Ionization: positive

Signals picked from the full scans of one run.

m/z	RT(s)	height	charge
256.861	1069	1.1e2	-
115.968	1069	1.4e2	-
146.984	1070	1.5e2	-
158.007	1070	1.5e2	-
270.887	1070	1.5e2	-
137.969	1070	7.2e1	-
148.937	1070	7.0e1	-
158.005	1071	1.3e2	-
328.882	1071	8.6e1	-
170.967	1071	6.8e1	-
199.985	1071	1.1e2	-
130.010	1071	9.2e1	-
277.861	1072	1.2e2	-
156.973	1072	9.6e1	-
140.961	1072	6.0e1	-
163.994	1072	5.9e1	-
169.980	1073	1.1e2	-
171.994	1073	1.0e2	-
110.522	1073	8.6e1	-
302.874	1073	6.8e1	-
153.003	1073	5.9e1	-
138.997	1073	5.8e1	-
126.964	1073	5.0e1	-
109.022	1073	4.4e1	-
305.879	1074	5.3e1	-
263.869	1074	5.1e1	-
152.960	1074	4.2e1	-
153.993	1074	3.4e1	-
304.889	1075	1.2e2	-
271.888	1075	6.3e1	-
102.015	1075	6.1e1	-
262.864	1075	4.5e1	-
131.977	1075	3.9e1	-
449.795	1075	3.7e1	-
246.941	1075	3.3e1	-
314.881	1075	3.3e1	-
297.881	1075	1.4e2	-
298.886	1075	5.0e1	-
406.779	1075	4.8e1	-
404.793	1075	4.4e1	-
408.781	1076	1.5e2	1
147.971	1076	1.3e2	-
247.944	1076	7.3e1	-
453.775	1076	6.7e1	-
200.998	1076	6.0e1	-
127.968	1076	3.4e1	-
275.886	1076	1.1e2	-
254.860	1076	6.8e1	-
199.989	1076	5.9e1	-
153.000	1076	5.3e1	-
305.889	1076	4.1e1	-
509.703	1076	4.1e1	-
257.889	1076	3.8e1	-
481.704	1076	3.8e1	-
230.883	1077	4.1e1	-
512.811	1077	3.9e1	-
256.875	1077	9.7e1	-
155.991	1077	6.8e1	-
223.994	1077	4.2e1	-
361.796	1077	3.6e1	-
259.889	1078	1.2e2	-
480.711	1078	8.3e1	-
263.866	1078	6.2e1	-
143.046	1078	4.5e1	-
180.993	1078	5.5e1	-
481.713	1078	4.9e1	-
597.639	1078	3.7e1	-
136.464	1079	3.5e1	-
260.879	1080	5.4e1	-
125.966	1080	4.6e1	-
131.973	1080	4.4e1	-
509.711	1080	6.4e1	-
112.964	1081	5.7e1	-
247.867	1081	4.2e1	-
406.787	1081	3.3e1	-
276.896	1081	7.1e1	-
183.990	1081	6.2e1	-
114.969	1082	1.3e2	-
259.892	1082	1.0e2	-
318.792	1082	6.7e1	-
299.897	1082	1.0e2	-
494.796	1082	3.8e1	-
143.965	1083	7.8e1	-
244.868	1083	5.1e1	-
126.969	1083	4.7e1	-
303.885	1083	6.5e1	-
304.887	1083	6.3e1	-
276.894	1083	6.2e1	-
140.957	1085	4.0e1	-
130.010	1085	3.5e1	-
145.942	1086	6.5e1	-
111.972	1087	1.1e2	-
300.901	1087	3.3e1	-
256.887	1087	4.5e1	-
140.959	1088	4.6e1	-
304.884	1088	4.2e1	-
156.969	1088	4.9e1	-
115.967	1089	5.4e1	-
139.965	1091	8.6e1	-
263.865	1096	3.9e1	-
182.981	1097	9.5e1	1
115.971	1098	3.7e1	-
145.933	1105	4.7e1	-
146.938	1109	3.5e1	-
143.961	1112	6.2e1	-
182.981	1114	3.8e1	-
146.938	1119	4.9e1	-
143.962	1121	6.0e1	-
142.962	1125	3.5e1	-
100.934	1130	3.4e1	-
143.962	1135	5.8e1	-
107.952	1137	3.8e1	-
146.939	1138	4.9e1	-
107.951	1142	3.7e1	-
145.934	1145	5.9e1	-
100.935	1146	3.3e1	-
163.944	1149	3.7e1	-
130.968	1150	4.7e1	-
145.932	1151	6.0e1	-
143.960	1166	4.8e1	-
